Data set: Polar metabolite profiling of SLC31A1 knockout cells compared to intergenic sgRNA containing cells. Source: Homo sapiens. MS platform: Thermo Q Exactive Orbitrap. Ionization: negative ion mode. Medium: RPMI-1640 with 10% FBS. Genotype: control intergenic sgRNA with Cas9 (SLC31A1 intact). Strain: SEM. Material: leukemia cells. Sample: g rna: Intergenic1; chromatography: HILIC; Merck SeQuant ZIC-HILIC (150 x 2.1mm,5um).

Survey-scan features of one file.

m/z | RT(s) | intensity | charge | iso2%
163.016 | 496 | 2.9e5 | - | -
365.013 | 496 | 2.2e5 | - | -
364.069 | 496 | 2.0e5 | - | -
231.032 | 496 | 1.4e5 | - | -
127.020 | 496 | 1.2e5 | - | -
365.054 | 496 | 1.2e5 | - | -
83.762 | 496 | 1.0e5 | - | -
81.046 | 496 | 8.4e4 | - | -
446.990 | 497 | 7.6e5 | - | -
167.021 | 497 | 2.3e5 | - | -
535.052 | 497 | 1.8e5 | - | -
200.950 | 497 | 1.8e5 | - | -
195.051 | 497 | 1.7e5 | - | -
84.266 | 497 | 1.3e5 | - | -
75.009 | 498 | 1.4e6 | - | -
449.006 | 498 | 6.0e5 | - | -
515.034 | 498 | 3.5e5 | - | -
233.047 | 498 | 3.2e5 | - | -
220.147 | 498 | 1.8e5 | - | -
96.985 | 498 | 1.2e5 | - | -
373.044 | 500 | 1.0e6 | - | -
165.098 | 500 | 8.8e5 | - | -
95.980 | 500 | 4.8e5 | - | -
517.049 | 500 | 3.9e5 | - | -
537.068 | 500 | 3.5e5 | - | -
165.054 | 500 | 2.9e5 | - | -
351.002 | 500 | 2.8e5 | - | -
451.021 | 500 | 2.8e5 | - | -
134.986 | 500 | 1.3e5 | - | -
353.018 | 501 | 6.8e5 | - | -
262.062 | 501 | 4.8e5 | - | -
292.072 | 501 | 4.3e5 | - | -
211.001 | 501 | 3.5e5 | - | -
191.037 | 501 | 2.9e5 | - | -
418.996 | 502 | 8.7e5 | 1 | -
331.088 | 502 | 7.6e5 | - | -
487.040 | 502 | 6.8e5 | - | -
87.009 | 502 | 5.7e5 | - | -
489.055 | 502 | 5.4e5 | - | -
421.011 | 502 | 5.1e5 | - | -
181.072 | 502 | 3.9e5 | - | -
101.004 | 502 | 3.3e5 | - | -
350.042 | 502 | 2.8e5 | - | -
355.034 | 502 | 2.6e5 | - | -
247.027 | 502 | 2.3e5 | - | -
340.067 | 502 | 1.7e5 | - | -
106.996 | 503 | 1.0e6 | - | -
325.023 | 503 | 7.0e5 | - | -
212.056 | 503 | 6.9e5 | - | -
323.008 | 503 | 6.3e5 | - | -
191.056 | 503 | 5.4e5 | - | -
71.014 | 503 | 5.0e5 | - | -
162.969 | 503 | 4.0e5 | - | -
353.070 | 503 | 3.7e5 | - | -
301.078 | 503 | 3.4e5 | - | -
367.029 | 503 | 3.2e5 | - | -
163.079 | 503 | 2.9e5 | - | -
374.113 | 503 | 2.8e5 | - | -
355.069 | 503 | 2.4e5 | - | -
85.010 | 503 | 1.7e5 | - | -
165.049 | 504 | 1.4e6 | - | -
89.024 | 504 | 1.2e6 | - | -
459.044 | 504 | 7.4e5 | - | -
165.096 | 504 | 7.2e5 | - | -
299.062 | 504 | 7.0e5 | - | -
295.013 | 504 | 6.1e5 | - | -
165.051 | 504 | 5.1e5 | - | -
96.977 | 504 | 4.0e5 | - | -
391.001 | 505 | 7.5e5 | - | -
309.045 | 505 | 3.4e5 | - | -
325.058 | 505 | 2.1e5 | - | -
285.025 | 505 | 2.0e5 | - | -
393.067 | 505 | 1.9e5 | - | -
171.139 | 505 | 1.5e5 | - | -
117.019 | 507 | 1.4e6 | - | -
297.883 | 507 | 6.5e5 | - | -
135.039 | 507 | 3.5e5 | - | -
203.037 | 507 | 2.9e5 | - | -
194.997 | 507 | 2.1e5 | - | -
134.988 | 508 | 7.7e5 | - | -
321.044 | 508 | 5.2e5 | - | -
161.026 | 508 | 1.7e5 | - | -
136.892 | 509 | 1.1e6 | - | -
271.067 | 509 | 7.7e5 | - | -
316.991 | 509 | 6.5e5 | - | -
135.073 | 509 | 5.4e5 | - | -
132.900 | 509 | 1.8e5 | - | -
192.989 | 509 | 1.5e5 | - | -
199.805 | 510 | 1.1e6 | - | -
295.885 | 510 | 7.3e5 | - | -
189.040 | 510 | 5.3e5 | - | -
135.895 | 510 | 3.5e5 | - | -
385.094 | 510 | 3.1e5 | - | -
185.009 | 510 | 2.7e5 | - | -
166.015 | 510 | 1.3e5 | - | -
394.756 | 510 | 1.0e5 | - | -
162.839 | 511 | 7.9e5 | - | -
160.842 | 511 | 7.3e5 | - | -
249.042 | 511 | 6.3e5 | - | -
197.996 | 511 | 3.4e5 | - | -
257.030 | 511 | 2.9e5 | - | -
201.802 | 511 | 2.8e5 | - | -
164.836 | 511 | 2.7e5 | - | -
304.048 | 511 | 2.5e5 | - | -
138.002 | 511 | 2.0e5 | - | -
301.057 | 511 | 1.7e5 | - | -
342.980 | 511 | 1.1e5 | - | -
229.035 | 512 | 1.2e6 | 1 | -
386.090 | 512 | 1.2e6 | - | -
277.037 | 512 | 1.2e6 | - | -
380.986 | 512 | 7.2e5 | - | -
331.067 | 512 | 6.0e5 | 1 | -
414.085 | 512 | 4.5e5 | - | -
416.101 | 512 | 3.6e5 | - | -
215.067 | 512 | 2.5e5 | - | -
185.969 | 512 | 1.8e5 | - | -
141.031 | 512 | 1.6e5 | - | -
154.003 | 512 | 1.3e5 | - | -
185.046 | 512 | 1.3e5 | - | -
353.090 | 512 | 1.3e5 | - | -
291.083 | 512 | 1.2e5 | - | -
365.994 | 512 | 1.1e5 | - | -
171.997 | 512 | 1.1e5 | - | -
343.067 | 512 | 1.0e5 | - | -
85.029 | 513 | 9.6e5 | - | -
396.971 | 513 | 6.7e5 | - | -
217.035 | 513 | 6.2e5 | - | -
337.049 | 513 | 5.4e5 | - | -
305.032 | 513 | 5.4e5 | - | -
163.032 | 513 | 4.1e5 | - | -
276.041 | 513 | 3.7e5 | - | -
351.094 | 513 | 3.3e5 | - | -
442.079 | 513 | 1.6e5 | - | -
229.959 | 513 | 1.6e5 | - | -
367.058 | 513 | 1.5e5 | - | -
357.047 | 513 | 1.2e5 | - | -
153.019 | 513 | 1.2e5 | - | -
98.743 | 513 | 1.0e5 | - | -
343.052 | 513 | 1.0e5 | - | -
243.051 | 513 | 9.7e4 | - | -
107.999 | 513 | 9.2e4 | - | -
277.056 | 515 | 4.7e5 | - | -
167.989 | 515 | 2.4e5 | - | -
136.863 | 515 | 2.3e5 | - | -
190.040 | 515 | 1.9e5 | - | -
200.020 | 515 | 1.7e5 | - | -
153.031 | 515 | 1.5e5 | - | -
440.029 | 515 | 1.4e5 | - | -
315.985 | 515 | 1.4e5 | - | -
222.982 | 515 | 1.3e5 | - | -
195.030 | 515 | 1.1e5 | - | -
391.069 | 515 | 1.1e5 | - | -
71.014 | 516 | 1.2e6 | - | -
99.009 | 516 | 1.2e6 | - | -
262.056 | 516 | 5.7e5 | - | -
173.009 | 516 | 5.5e5 | - | -
207.051 | 516 | 3.8e5 | - | -
333.063 | 516 | 3.5e5 | - | -
205.035 | 516 | 2.3e5 | - | -
244.046 | 516 | 2.2e5 | - | -
196.065 | 516 | 2.1e5 | - | -
233.047 | 516 | 1.9e5 | - | -
163.034 | 516 | 1.7e5 | - | -
356.055 | 516 | 1.6e5 | - | -
326.073 | 516 | 1.5e5 | - | -
153.869 | 516 | 1.5e5 | - | -
199.025 | 516 | 1.4e5 | - | -
389.073 | 516 | 1.4e5 | - | -
177.040 | 516 | 1.3e5 | - | -
170.997 | 516 | 1.2e5 | - | -
156.030 | 516 | 1.2e5 | - | -
334.059 | 517 | 1.4e6 | 1 | -
179.056 | 517 | 5.1e5 | - | -
135.026 | 517 | 4.3e5 | - | -
346.992 | 517 | 4.1e5 | - | -
216.051 | 517 | 4.1e5 | - | -
238.007 | 517 | 3.7e5 | - | -
259.046 | 517 | 3.6e5 | - | -
266.002 | 517 | 3.3e5 | - | -
142.999 | 517 | 3.2e5 | - | -
255.015 | 517 | 2.8e5 | - | -
129.014 | 517 | 2.6e5 | - | -
350.975 | 517 | 1.9e5 | - | -
376.050 | 517 | 1.8e5 | - | -
185.004 | 517 | 1.7e5 | - | -
84.009 | 517 | 1.5e5 | - | -
193.014 | 517 | 1.4e5 | - | -
191.032 | 517 | 1.2e5 | - | -
222.992 | 517 | 1.1e5 | - | -
362.054 | 518 | 1.4e6 | - | -
266.998 | 518 | 1.2e6 | - | -
364.057 | 518 | 1.1e6 | - | -
234.062 | 518 | 9.5e5 | - | -
210.932 | 518 | 8.9e5 | - | -
115.004 | 518 | 8.8e5 | - | -
364.069 | 518 | 7.6e5 | - | -
316.981 | 518 | 5.9e5 | - | -
366.057 | 518 | 5.7e5 | - | -
344.976 | 518 | 5.1e5 | - | -
193.035 | 518 | 4.8e5 | - | -
